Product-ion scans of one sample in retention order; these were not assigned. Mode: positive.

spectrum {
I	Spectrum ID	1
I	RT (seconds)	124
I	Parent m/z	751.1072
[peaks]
622.028 = 100
130.086 = 92
623.033 = 16
131.088 = 6
}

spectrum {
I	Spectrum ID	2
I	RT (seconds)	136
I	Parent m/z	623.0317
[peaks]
623.033 = 100
540.007 = 82
477.989 = 36
558.018 = 30
393.972 = 20
455.985 = 19
475.993 = 19
413.977 = 13
415.973 = 12
541.007 = 12
331.954 = 11
351.960 = 7
457.985 = 6
289.945 = 6
478.990 = 5
291.939 = 5
353.955 = 4
290.929 = 4
125.991 = 4
373.963 = 4
559.018 = 4
245.936 = 4
329.959 = 4
411.984 = 3
}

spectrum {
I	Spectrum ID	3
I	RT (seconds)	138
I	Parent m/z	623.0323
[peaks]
623.032 = 100
540.006 = 87
477.989 = 32
558.016 = 28
475.993 = 19
393.971 = 16
455.987 = 16
413.977 = 12
415.972 = 11
541.008 = 10
331.955 = 10
289.943 = 8
351.962 = 7
457.986 = 5
395.965 = 5
478.989 = 4
290.930 = 4
559.021 = 4
333.952 = 4
329.961 = 4
352.944 = 4
}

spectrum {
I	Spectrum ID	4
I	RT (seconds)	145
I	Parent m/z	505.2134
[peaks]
253.117 = 100
205.096 = 83
235.109 = 67
421.174 = 60
112.051 = 45
233.090 = 31
189.087 = 26
138.057 = 20
451.186 = 19
156.065 = 16
469.197 = 15
263.106 = 14
174.079 = 14
281.112 = 13
422.171 = 13
236.109 = 11
287.147 = 11
206.102 = 11
155.080 = 11
234.100 = 11
262.127 = 11
286.132 = 9
112.085 = 8
343.159 = 8
150.061 = 7
324.058 = 7
488.208 = 7
127.090 = 6
282.115 = 6
350.189 = 6
433.174 = 6
357.185 = 6
255.138 = 6
254.116 = 6
283.112 = 6
175.074 = 6
}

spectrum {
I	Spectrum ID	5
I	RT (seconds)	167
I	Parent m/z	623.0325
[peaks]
623.030 = 100
540.004 = 95
477.988 = 40
558.018 = 33
393.970 = 27
475.993 = 23
455.987 = 21
413.977 = 15
415.970 = 14
331.955 = 13
541.009 = 12
351.960 = 10
289.944 = 6
373.965 = 6
457.983 = 5
287.947 = 5
290.928 = 5
353.955 = 5
395.966 = 5
291.938 = 5
329.957 = 5
478.986 = 4
125.991 = 4
267.940 = 4
269.937 = 4
333.951 = 4
311.946 = 4
349.965 = 3
}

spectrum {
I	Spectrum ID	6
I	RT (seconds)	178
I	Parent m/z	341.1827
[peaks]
244.130 = 100
256.081 = 71
190.072 = 52
147.076 = 50
304.105 = 47
322.115 = 47
258.097 = 31
144.067 = 29
210.074 = 28
114.053 = 20
238.068 = 19
341.183 = 19
172.060 = 19
161.067 = 18
171.076 = 18
257.085 = 18
276.115 = 18
132.068 = 15
126.054 = 14
178.070 = 13
130.049 = 11
305.104 = 11
323.120 = 11
96.042 = 10
115.039 = 10
98.060 = 9
245.129 = 9
160.066 = 9
116.068 = 9
152.073 = 9
188.073 = 8
213.125 = 8
204.082 = 8
240.087 = 8
195.112 = 8
125.074 = 8
}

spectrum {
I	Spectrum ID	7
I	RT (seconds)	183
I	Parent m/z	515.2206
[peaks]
515.218 = 100
386.179 = 20
294.122 = 20
170.046 = 18
205.084 = 14
172.069 = 11
344.157 = 10
311.149 = 7
113.075 = 6
456.186 = 6
215.115 = 6
208.057 = 6
352.147 = 6
379.168 = 6
187.074 = 6
115.092 = 5
152.084 = 5
360.169 = 5
420.985 = 5
395.159 = 5
351.136 = 5
477.212 = 5
323.143 = 5
178.113 = 5
387.131 = 5
285.136 = 5
281.132 = 5
444.543 = 5
166.002 = 4
129.069 = 4
223.077 = 4
269.102 = 4
411.227 = 4
356.144 = 4
369.652 = 4
125.077 = 4
}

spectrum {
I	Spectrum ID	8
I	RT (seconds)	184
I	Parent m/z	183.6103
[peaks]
110.072 = 100
156.077 = 69
178.133 = 12
98.075 = 10
140.111 = 9
148.032 = 9
111.063 = 8
95.065 = 6
138.062 = 6
135.973 = 6
114.954 = 6
138.078 = 6
166.065 = 5
}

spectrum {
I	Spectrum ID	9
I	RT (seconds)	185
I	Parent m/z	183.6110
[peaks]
110.072 = 100
156.078 = 48
111.080 = 11
157.075 = 6
166.065 = 6
141.063 = 5
112.113 = 5
132.902 = 4
154.050 = 4
126.092 = 3
178.135 = 3
}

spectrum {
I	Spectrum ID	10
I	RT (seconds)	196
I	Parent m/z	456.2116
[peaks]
189.088 = 100
286.142 = 71
171.072 = 26
181.096 = 23
127.085 = 18
110.076 = 18
343.159 = 16
328.850 = 15
245.154 = 14
165.110 = 11
225.121 = 11
400.170 = 10
171.115 = 10
323.665 = 9
268.127 = 9
363.690 = 9
306.151 = 9
375.847 = 9
413.508 = 9
172.099 = 8
378.688 = 8
301.154 = 8
140.077 = 8
180.147 = 8
211.115 = 8
152.043 = 7
158.080 = 7
159.179 = 7
283.138 = 7
372.200 = 7
436.198 = 7
249.119 = 7
269.128 = 7
402.188 = 7
154.082 = 7
453.245 = 7
}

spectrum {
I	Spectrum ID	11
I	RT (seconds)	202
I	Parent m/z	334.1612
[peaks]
159.113 = 100
114.092 = 22
105.032 = 12
217.085 = 12
228.124 = 12
95.061 = 11
96.047 = 11
130.050 = 11
197.165 = 10
148.061 = 10
175.104 = 9
160.116 = 9
156.100 = 9
202.020 = 9
245.161 = 8
281.179 = 7
253.122 = 7
320.146 = 7
150.064 = 7
195.125 = 7
238.109 = 6
102.069 = 6
156.073 = 6
207.115 = 6
173.125 = 6
251.102 = 6
120.084 = 6
147.074 = 6
204.818 = 6
98.061 = 6
108.038 = 6
295.156 = 6
190.957 = 6
280.119 = 6
135.081 = 5
173.096 = 5
}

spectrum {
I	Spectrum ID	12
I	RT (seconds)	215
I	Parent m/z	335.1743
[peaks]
159.113 = 100
173.127 = 40
189.085 = 35
160.113 = 33
148.062 = 27
197.101 = 22
114.096 = 21
253.116 = 19
142.086 = 18
268.136 = 15
184.118 = 14
227.135 = 13
324.181 = 13
213.115 = 12
270.145 = 12
112.088 = 12
190.090 = 12
244.963 = 12
279.134 = 12
316.981 = 11
247.124 = 11
187.105 = 11
113.058 = 10
282.152 = 10
315.657 = 10
207.117 = 9
290.123 = 9
311.132 = 9
130.999 = 9
100.049 = 9
166.053 = 9
214.106 = 9
220.118 = 9
297.160 = 9
129.107 = 9
183.072 = 9
}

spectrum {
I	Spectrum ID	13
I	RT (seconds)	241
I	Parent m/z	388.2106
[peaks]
179.118 = 100
304.165 = 100
209.128 = 44
207.112 = 39
125.070 = 23
180.121 = 20
181.135 = 13
191.123 = 12
352.187 = 10
305.170 = 10
175.120 = 9
353.189 = 9
152.066 = 8
316.165 = 8
334.178 = 8
136.078 = 8
203.098 = 8
173.095 = 7
270.180 = 7
135.042 = 6
241.134 = 6
171.084 = 6
193.084 = 6
147.115 = 6
191.088 = 6
292.103 = 6
306.159 = 6
106.053 = 6
213.140 = 6
109.030 = 6
130.092 = 6
116.073 = 5
133.051 = 5
292.174 = 5
299.162 = 5
307.801 = 5
}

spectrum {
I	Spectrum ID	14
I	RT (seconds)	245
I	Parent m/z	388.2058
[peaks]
179.119 = 100
304.165 = 76
209.128 = 46
207.113 = 36
305.173 = 18
316.169 = 15
181.135 = 14
125.070 = 14
208.117 = 14
334.180 = 7
210.133 = 7
352.194 = 7
226.159 = 6
180.124 = 6
370.184 = 5
175.118 = 5
238.158 = 4
150.096 = 4
109.027 = 4
183.115 = 4
270.164 = 3
169.132 = 3
223.069 = 3
179.087 = 3
250.160 = 3
335.180 = 3
}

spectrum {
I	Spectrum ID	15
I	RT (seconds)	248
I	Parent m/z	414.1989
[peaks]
286.139 = 100
189.086 = 90
244.128 = 18
414.199 = 17
194.130 = 16
192.101 = 16
275.165 = 16
396.188 = 13
101.076 = 13
226.123 = 13
136.081 = 11
343.159 = 11
270.157 = 11
167.044 = 11
110.070 = 10
256.133 = 10
351.705 = 9
126.056 = 9
129.050 = 9
372.188 = 9
190.092 = 9
276.174 = 9
330.181 = 9
168.124 = 9
238.120 = 8
408.706 = 8
341.671 = 8
174.082 = 8
226.980 = 8
169.118 = 8
180.130 = 8
136.048 = 8
225.118 = 8
155.082 = 8
396.693 = 8
129.104 = 7
}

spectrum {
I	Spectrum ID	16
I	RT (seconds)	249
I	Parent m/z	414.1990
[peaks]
189.087 = 100
286.142 = 68
211.109 = 25
155.082 = 16
244.126 = 14
397.187 = 12
414.196 = 12
310.135 = 11
129.107 = 10
158.092 = 10
226.115 = 9
129.063 = 9
217.120 = 9
127.089 = 9
216.127 = 8
152.073 = 8
136.935 = 8
283.129 = 8
287.138 = 8
126.050 = 7
293.119 = 7
267.133 = 7
253.114 = 7
343.163 = 7
146.078 = 6
320.153 = 6
180.129 = 6
258.129 = 6
322.116 = 6
340.182 = 6
181.061 = 6
408.209 = 6
167.045 = 6
209.090 = 6
351.135 = 6
294.091 = 6
}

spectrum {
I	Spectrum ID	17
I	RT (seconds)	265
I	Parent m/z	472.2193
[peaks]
472.217 = 100
240.145 = 19
209.094 = 17
187.071 = 17
268.136 = 15
226.117 = 13
251.108 = 13
110.071 = 13
206.092 = 12
343.162 = 12
173.093 = 12
286.150 = 11
225.087 = 10
136.072 = 10
148.062 = 10
284.129 = 9
388.180 = 9
130.088 = 8
112.088 = 8
225.127 = 8
398.197 = 8
229.094 = 8
343.903 = 8
208.111 = 8
155.053 = 8
435.211 = 8
385.187 = 8
395.694 = 8
112.050 = 7
199.106 = 7
102.054 = 7
128.068 = 7
312.162 = 7
158.088 = 7
205.089 = 7
457.210 = 7
}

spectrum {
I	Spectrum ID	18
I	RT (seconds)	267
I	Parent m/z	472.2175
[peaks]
472.216 = 100
268.138 = 30
343.171 = 27
209.090 = 19
205.079 = 17
130.049 = 12
240.143 = 12
344.158 = 11
112.086 = 11
308.125 = 10
251.113 = 10
181.100 = 9
148.060 = 9
115.087 = 8
388.184 = 8
291.127 = 7
280.126 = 7
175.117 = 7
187.073 = 7
296.152 = 6
199.104 = 6
206.091 = 6
155.083 = 6
369.179 = 6
241.143 = 6
223.123 = 5
255.138 = 5
322.837 = 5
319.187 = 5
201.088 = 5
138.092 = 5
396.129 = 5
284.113 = 5
426.222 = 4
430.201 = 4
159.075 = 4
}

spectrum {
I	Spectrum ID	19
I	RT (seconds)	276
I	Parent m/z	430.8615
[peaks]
270.928 = 100
252.919 = 40
159.112 = 33
350.895 = 19
234.913 = 16
190.962 = 15
334.161 = 14
172.953 = 11
229.127 = 9
406.945 = 8
187.109 = 7
332.894 = 7
373.173 = 7
127.087 = 7
143.076 = 6
272.133 = 6
412.198 = 6
271.070 = 6
169.061 = 5
155.082 = 5
147.074 = 5
173.131 = 5
276.130 = 5
242.081 = 5
351.114 = 5
254.925 = 5
136.071 = 5
170.101 = 4
245.170 = 4
269.169 = 4
295.135 = 4
369.178 = 4
402.705 = 4
141.063 = 4
154.935 = 4
319.125 = 4
}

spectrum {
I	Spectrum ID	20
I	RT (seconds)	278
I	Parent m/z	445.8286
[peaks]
285.897 = 100
267.884 = 32
249.871 = 27
347.844 = 23
252.915 = 16
152.054 = 16
250.884 = 15
268.886 = 11
270.932 = 11
345.166 = 8
288.903 = 8
113.037 = 8
174.135 = 8
313.985 = 8
166.108 = 7
257.051 = 7
150.095 = 7
356.161 = 7
117.042 = 7
284.064 = 7
285.783 = 7
249.057 = 6
181.097 = 6
261.051 = 6
302.120 = 6
143.115 = 6
329.776 = 6
316.192 = 6
350.214 = 6
246.075 = 6
178.093 = 6
183.109 = 6
376.822 = 6
420.229 = 6
283.893 = 5
444.217 = 5
}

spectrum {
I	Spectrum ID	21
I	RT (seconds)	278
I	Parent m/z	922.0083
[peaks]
922.016 = 100
350.900 = 17
430.861 = 11
332.883 = 9
136.944 = 5
361.699 = 4
528.837 = 3
431.054 = 3
432.227 = 3
196.965 = 3
427.810 = 3
517.253 = 3
478.984 = 3
431.705 = 3
470.309 = 3
547.332 = 3
716.276 = 2
368.908 = 2
408.230 = 2
414.204 = 2
430.741 = 2
593.828 = 2
722.315 = 2
510.619 = 2
577.746 = 2
748.316 = 2
472.221 = 2
474.216 = 2
551.282 = 2
569.749 = 2
384.168 = 2
633.312 = 2
394.664 = 2
532.817 = 2
534.817 = 2
572.243 = 2
}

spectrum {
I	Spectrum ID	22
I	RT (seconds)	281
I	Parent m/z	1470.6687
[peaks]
392.913 = 100
294.938 = 76
490.889 = 68
196.960 = 66
588.874 = 50
686.851 = 26
784.813 = 19
882.790 = 10
980.795 = 9
980.762 = 8
1176.717 = 6
98.986 = 5
1078.749 = 5
261.039 = 5
590.863 = 4
492.893 = 4
441.032 = 4
198.973 = 4
1274.710 = 3
688.848 = 3
}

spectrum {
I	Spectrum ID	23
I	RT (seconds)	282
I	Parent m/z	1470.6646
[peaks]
392.917 = 100
294.938 = 98
196.963 = 90
490.894 = 76
588.870 = 75
686.847 = 38
882.811 = 16
98.988 = 14
784.832 = 14
980.789 = 8
1078.755 = 7
492.894 = 7
394.913 = 6
1176.741 = 5
688.859 = 5
590.862 = 4
982.763 = 4
294.897 = 4
296.947 = 4
343.067 = 4
786.817 = 3
245.073 = 3
736.751 = 3
}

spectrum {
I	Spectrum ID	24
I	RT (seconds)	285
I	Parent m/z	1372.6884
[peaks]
392.915 = 100
294.939 = 94
196.962 = 70
490.893 = 50
588.866 = 41
686.847 = 23
784.816 = 11
882.809 = 10
98.984 = 9
245.074 = 4
491.905 = 3
}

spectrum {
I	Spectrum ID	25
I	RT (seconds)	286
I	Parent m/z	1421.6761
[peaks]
196.961 = 100
392.918 = 90
294.938 = 71
490.890 = 45
784.823 = 32
686.847 = 24
588.867 = 23
882.794 = 17
980.784 = 9
98.985 = 9
1078.749 = 8
441.030 = 6
543.794 = 5
296.944 = 5
641.773 = 5
394.922 = 4
786.835 = 4
349.673 = 3
492.876 = 3
445.826 = 3
884.800 = 3
801.853 = 3
}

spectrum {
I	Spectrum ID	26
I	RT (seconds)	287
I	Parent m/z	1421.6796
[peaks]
196.961 = 100
392.913 = 72
294.937 = 66
490.892 = 57
588.863 = 50
686.835 = 32
784.830 = 14
98.986 = 12
980.752 = 8
1078.755 = 7
882.798 = 7
1176.714 = 5
103.125 = 4
536.833 = 4
538.997 = 4
590.894 = 4
301.118 = 4
172.036 = 4
635.257 = 4
796.220 = 4
788.950 = 4
785.870 = 3
591.264 = 3
543.802 = 3
687.854 = 3
544.572 = 3
641.790 = 3
735.771 = 3
}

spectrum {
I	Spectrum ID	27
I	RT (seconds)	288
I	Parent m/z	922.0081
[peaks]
922.011 = 100
430.854 = 14
350.896 = 13
332.886 = 5
448.877 = 5
330.168 = 4
136.942 = 4
234.919 = 4
528.866 = 4
528.776 = 4
548.985 = 3
423.219 = 3
98.980 = 3
651.201 = 3
142.947 = 3
120.964 = 2
567.222 = 2
434.230 = 2
270.928 = 2
534.197 = 2
676.291 = 2
434.264 = 2
470.678 = 2
920.096 = 2
}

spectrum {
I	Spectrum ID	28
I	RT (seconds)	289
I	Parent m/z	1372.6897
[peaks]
294.940 = 100
392.916 = 90
196.960 = 81
490.892 = 70
588.874 = 41
686.847 = 26
98.984 = 11
784.819 = 9
490.845 = 7
492.892 = 6
882.802 = 5
292.167 = 5
296.944 = 4
491.889 = 4
1176.773 = 3
1078.746 = 3
724.721 = 3
431.241 = 3
261.036 = 3
}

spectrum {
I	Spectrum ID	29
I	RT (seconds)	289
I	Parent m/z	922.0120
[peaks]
922.008 = 100
430.860 = 21
350.897 = 14
332.885 = 10
528.834 = 5
196.969 = 4
565.949 = 3
625.520 = 3
335.168 = 3
556.001 = 3
432.256 = 3
235.922 = 3
479.244 = 3
581.252 = 3
551.260 = 3
435.675 = 3
630.131 = 3
333.953 = 3
352.894 = 3
381.216 = 3
112.053 = 3
382.130 = 3
545.271 = 2
435.736 = 2
247.103 = 2
530.770 = 2
338.890 = 2
430.807 = 2
481.694 = 2
}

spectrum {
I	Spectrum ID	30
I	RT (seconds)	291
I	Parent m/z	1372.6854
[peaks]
392.916 = 100
196.961 = 84
294.943 = 83
490.890 = 66
588.870 = 36
686.849 = 26
784.829 = 11
98.983 = 8
980.777 = 5
393.919 = 4
882.790 = 4
296.937 = 4
687.609 = 4
681.269 = 3
1078.730 = 3
202.079 = 3
}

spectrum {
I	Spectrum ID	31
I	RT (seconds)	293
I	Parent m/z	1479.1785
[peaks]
294.940 = 100
196.961 = 80
392.913 = 61
588.872 = 22
490.903 = 15
414.890 = 14
703.873 = 14
599.978 = 11
283.060 = 10
784.827 = 10
997.807 = 10
605.892 = 9
882.811 = 9
980.802 = 8
1193.742 = 7
801.868 = 7
1100.730 = 7
512.864 = 7
594.602 = 7
391.086 = 6
610.853 = 6
686.832 = 6
483.214 = 6
493.095 = 6
988.630 = 6
507.925 = 6
901.822 = 6
294.990 = 5
797.934 = 5
378.117 = 5
501.997 = 5
1131.379 = 5
597.570 = 5
774.974 = 5
791.305 = 5
798.208 = 5
}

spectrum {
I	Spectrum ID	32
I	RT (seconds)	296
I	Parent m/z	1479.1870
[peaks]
196.960 = 100
392.916 = 53
294.938 = 41
490.890 = 22
605.894 = 14
588.881 = 14
98.985 = 14
703.870 = 13
801.851 = 11
414.900 = 10
806.814 = 9
402.193 = 9
512.870 = 9
577.003 = 9
882.781 = 8
708.821 = 8
1100.714 = 8
1291.691 = 7
409.942 = 7
997.806 = 7
283.061 = 7
507.910 = 7
791.817 = 7
185.090 = 6
708.858 = 6
247.133 = 6
198.965 = 6
774.234 = 6
696.130 = 6
697.946 = 5
196.795 = 5
686.848 = 5
352.186 = 5
1200.738 = 5
882.830 = 5
1105.729 = 5
}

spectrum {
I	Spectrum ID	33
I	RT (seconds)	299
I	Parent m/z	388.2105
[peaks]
179.116 = 100
304.167 = 91
209.130 = 84
207.113 = 63
238.150 = 38
305.167 = 27
180.120 = 25
334.174 = 21
388.212 = 19
370.193 = 17
191.121 = 16
153.064 = 11
125.070 = 10
352.182 = 10
226.158 = 10
306.176 = 8
316.165 = 8
210.121 = 7
283.156 = 7
154.074 = 7
181.129 = 7
222.126 = 7
292.162 = 7
290.153 = 7
126.072 = 7
214.046 = 6
127.036 = 5
149.102 = 5
159.114 = 5
298.187 = 5
317.152 = 5
108.041 = 5
155.095 = 5
270.162 = 5
271.151 = 5
276.157 = 5
}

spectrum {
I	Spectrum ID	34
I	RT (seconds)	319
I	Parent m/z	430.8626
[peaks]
270.931 = 100
252.920 = 45
234.910 = 19
136.063 = 13
332.884 = 12
429.210 = 11
172.952 = 10
386.235 = 8
148.065 = 8
136.931 = 7
350.888 = 7
141.071 = 6
187.105 = 5
211.156 = 5
396.160 = 5
331.830 = 5
131.945 = 5
267.144 = 5
368.217 = 4
288.963 = 4
205.085 = 4
155.087 = 4
239.132 = 4
241.873 = 4
219.120 = 4
272.931 = 4
133.061 = 4
146.056 = 4
182.074 = 4
240.110 = 4
130.054 = 4
395.167 = 4
192.030 = 4
400.670 = 4
120.969 = 3
368.174 = 3
}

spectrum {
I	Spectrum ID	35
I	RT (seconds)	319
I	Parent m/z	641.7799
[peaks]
365.861 = 100
347.850 = 36
285.893 = 29
445.831 = 17
366.867 = 14
249.875 = 13
350.866 = 13
267.884 = 13
347.028 = 11
432.443 = 10
363.859 = 9
250.878 = 7
548.750 = 6
269.884 = 6
475.225 = 6
606.320 = 6
348.169 = 6
499.231 = 6
268.887 = 6
338.177 = 5
544.229 = 5
288.901 = 5
248.148 = 5
283.888 = 5
334.652 = 5
371.678 = 5
635.222 = 5
378.161 = 5
345.654 = 5
481.166 = 5
381.163 = 4
300.976 = 4
243.132 = 4
397.212 = 4
447.824 = 4
192.074 = 4
}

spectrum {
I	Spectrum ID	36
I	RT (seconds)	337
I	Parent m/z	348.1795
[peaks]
152.056 = 100
173.129 = 26
270.930 = 23
201.124 = 17
251.147 = 16
102.058 = 15
196.030 = 13
136.077 = 12
153.047 = 12
236.100 = 11
216.093 = 11
205.128 = 10
235.089 = 10
166.045 = 10
310.054 = 10
312.115 = 10
346.117 = 9
231.098 = 9
213.090 = 9
200.092 = 9
282.111 = 8
130.085 = 8
143.121 = 8
314.141 = 8
98.985 = 8
252.151 = 8
274.110 = 8
202.128 = 8
110.058 = 7
170.135 = 7
231.044 = 7
231.984 = 7
175.124 = 7
268.880 = 7
197.031 = 7
250.120 = 7
}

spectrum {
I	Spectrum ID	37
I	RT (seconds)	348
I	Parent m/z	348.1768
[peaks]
152.057 = 100
173.129 = 22
135.030 = 15
153.042 = 14
153.066 = 10
252.917 = 10
225.082 = 9
215.140 = 9
184.150 = 7
154.940 = 7
154.031 = 7
97.029 = 7
129.101 = 7
201.126 = 7
213.104 = 7
339.347 = 6
146.041 = 6
130.044 = 6
213.044 = 6
306.110 = 6
308.894 = 6
156.062 = 6
313.989 = 6
166.057 = 6
234.131 = 6
334.661 = 6
251.107 = 6
335.067 = 6
200.160 = 6
202.084 = 6
294.807 = 6
221.165 = 6
140.065 = 6
191.127 = 6
225.120 = 6
328.107 = 5
}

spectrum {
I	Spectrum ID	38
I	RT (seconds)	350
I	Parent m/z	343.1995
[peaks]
152.055 = 100
244.129 = 34
169.131 = 21
110.070 = 20
187.106 = 13
130.049 = 13
115.081 = 9
129.097 = 9
137.067 = 9
225.126 = 8
173.088 = 8
310.055 = 8
299.039 = 8
165.058 = 8
196.111 = 8
101.071 = 8
107.051 = 8
237.138 = 8
247.133 = 7
326.118 = 7
105.033 = 7
148.075 = 7
283.142 = 7
121.065 = 7
269.118 = 7
226.024 = 7
112.084 = 7
163.064 = 7
174.080 = 7
184.047 = 7
247.112 = 7
148.115 = 6
254.038 = 6
202.080 = 6
230.002 = 6
299.065 = 6
}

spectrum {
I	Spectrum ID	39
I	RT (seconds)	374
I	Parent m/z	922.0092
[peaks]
922.011 = 100
200.115 = 12
450.156 = 10
831.113 = 8
408.002 = 8
204.100 = 8
406.015 = 8
660.333 = 8
183.078 = 7
570.113 = 7
171.106 = 7
520.150 = 7
626.153 = 7
640.294 = 6
406.092 = 6
495.519 = 6
714.106 = 6
496.005 = 6
420.024 = 6
620.064 = 6
336.935 = 6
607.704 = 6
}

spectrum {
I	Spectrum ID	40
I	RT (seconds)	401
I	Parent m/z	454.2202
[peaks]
136.061 = 100
304.166 = 57
275.140 = 52
245.130 = 48
370.172 = 36
273.125 = 20
400.182 = 19
268.104 = 19
305.169 = 17
401.188 = 11
189.092 = 11
371.179 = 9
160.076 = 9
292.168 = 9
286.150 = 9
269.103 = 9
454.214 = 8
436.204 = 8
271.114 = 8
382.180 = 7
173.123 = 7
174.052 = 7
191.118 = 7
112.043 = 7
137.871 = 7
153.068 = 6
277.136 = 6
144.080 = 6
299.177 = 6
354.197 = 6
165.106 = 6
274.123 = 6
102.055 = 6
330.666 = 6
294.170 = 6
452.228 = 6
}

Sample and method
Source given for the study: Colostethus panamansis
Instrument: maXis
Medium: R2A broth
Setting: dorsal skin
Extract: ethyl acetate
Data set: 3D molecular cartography of the Panamanian rocket frog Colostethus panamansis (Dendrobatidae)
Tags: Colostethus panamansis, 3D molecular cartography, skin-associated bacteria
